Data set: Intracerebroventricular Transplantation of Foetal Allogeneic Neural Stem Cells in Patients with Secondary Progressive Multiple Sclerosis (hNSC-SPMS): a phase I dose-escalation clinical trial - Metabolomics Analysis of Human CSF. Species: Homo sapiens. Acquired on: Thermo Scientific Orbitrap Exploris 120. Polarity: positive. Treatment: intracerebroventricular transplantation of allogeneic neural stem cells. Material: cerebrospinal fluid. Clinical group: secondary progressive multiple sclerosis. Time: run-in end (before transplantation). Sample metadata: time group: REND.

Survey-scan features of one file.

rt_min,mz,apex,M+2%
2.40,365.1360,4.9e5,-
2.40,113.0711,4.5e5,-
2.40,417.3453,4.2e5,-
2.40,443.0313,3.8e5,23
2.40,99.0555,3.8e5,-
2.40,406.1385,3.7e5,16
2.40,149.0449,3.6e5,-
2.40,355.0700,3.6e5,-
2.40,294.9389,3.4e5,-
2.40,415.0869,3.0e5,-
2.40,369.2247,2.7e5,-
2.40,135.0029,2.7e5,-
2.40,87.0918,2.7e5,-
2.40,433.0757,2.1e5,-
2.40,83.0605,2.0e5,-
2.40,299.0618,1.6e5,-
2.40,465.0132,1.5e5,-
2.40,270.9777,1.5e5,-
2.40,741.1960,1.5e5,-
2.40,427.0677,1.2e5,-
2.40,547.0700,1.1e5,-
2.40,472.9021,9.8e4,-
2.40,420.8851,9.5e4,-
2.40,396.0702,8.2e4,-
2.40,140.0683,8.2e4,-
2.40,338.2306,7.0e4,-
2.40,488.8725,6.5e4,-
2.40,335.2194,6.4e4,-
2.40,393.1055,5.8e4,-
2.40,136.0482,5.8e4,-
2.40,406.9527,4.2e4,-
2.40,499.9050,4.1e4,-
2.40,167.0554,5.7e5,-
2.40,298.0820,4.5e5,-
2.40,190.0714,2.7e5,-
2.40,224.0633,1.8e5,-
2.40,281.0512,1.4e5,-
2.40,225.0604,1.1e5,-
2.40,770.8512,9.0e4,-
2.40,838.8387,8.3e4,-
2.40,431.9173,6.3e4,-
2.40,168.0550,5.0e4,-
2.40,67.0416,4.8e4,-
2.40,683.0441,4.8e4,-
2.40,229.1410,4.7e4,-
2.40,676.8640,4.6e4,-
2.40,434.1697,4.0e4,-
2.41,599.2396,1.4e5,-
2.41,209.1536,1.3e5,-
2.41,445.2563,5.2e4,-
2.41,802.8919,4.3e4,-
2.41,824.9054,4.0e4,-
2.41,383.2042,7.1e5,-
2.41,373.2949,4.6e5,-
2.41,463.2644,4.5e5,-
2.41,390.3216,3.8e5,25
2.41,407.1016,3.2e5,-
2.41,931.2033,2.8e5,73
2.41,667.2272,9.4e4,-
2.41,322.2717,6.9e4,-
2.41,269.2087,5.1e4,-
2.41,762.1808,4.6e4,-
2.41,692.8353,4.1e4,-
2.42,555.0794,3.7e5,-
2.42,239.0950,2.7e5,-
2.42,509.0740,1.8e5,-
2.42,367.2455,1.6e5,-
2.42,221.0843,1.4e5,-
2.42,361.2223,9.3e4,-
2.42,776.2323,1.4e5,-
2.42,192.0841,1.1e5,-
2.42,926.2480,9.2e4,78
2.42,912.1974,8.2e4,-
2.43,388.2823,3.6e5,-
2.43,357.3000,3.1e5,-
2.43,306.2639,1.7e5,-
2.43,366.3002,1.3e5,-
2.43,547.0588,9.3e4,-
2.43,633.0744,9.2e4,-
2.43,375.3107,6.4e4,-
2.43,593.1582,5.8e4,-
2.43,563.0905,7.9e5,-
2.43,631.0777,3.5e5,-
2.43,567.0613,3.3e5,-
2.43,558.1348,3.3e5,-
2.43,585.0723,2.9e5,-
2.43,560.1315,1.8e5,-
2.43,173.7875,8.8e4,-
2.43,368.3159,5.4e4,-
2.43,796.2050,5.1e4,-
2.43,521.1184,8.2e5,22
2.43,240.1661,6.9e5,-
2.43,124.0870,6.8e5,-
2.43,113.0711,6.5e5,-
2.43,160.1120,3.8e5,-
2.43,83.0605,3.8e5,-
2.43,87.0918,3.1e5,-
2.43,583.0928,1.6e5,-
2.43,795.2046,5.0e4,-
2.43,213.1417,4.1e4,-
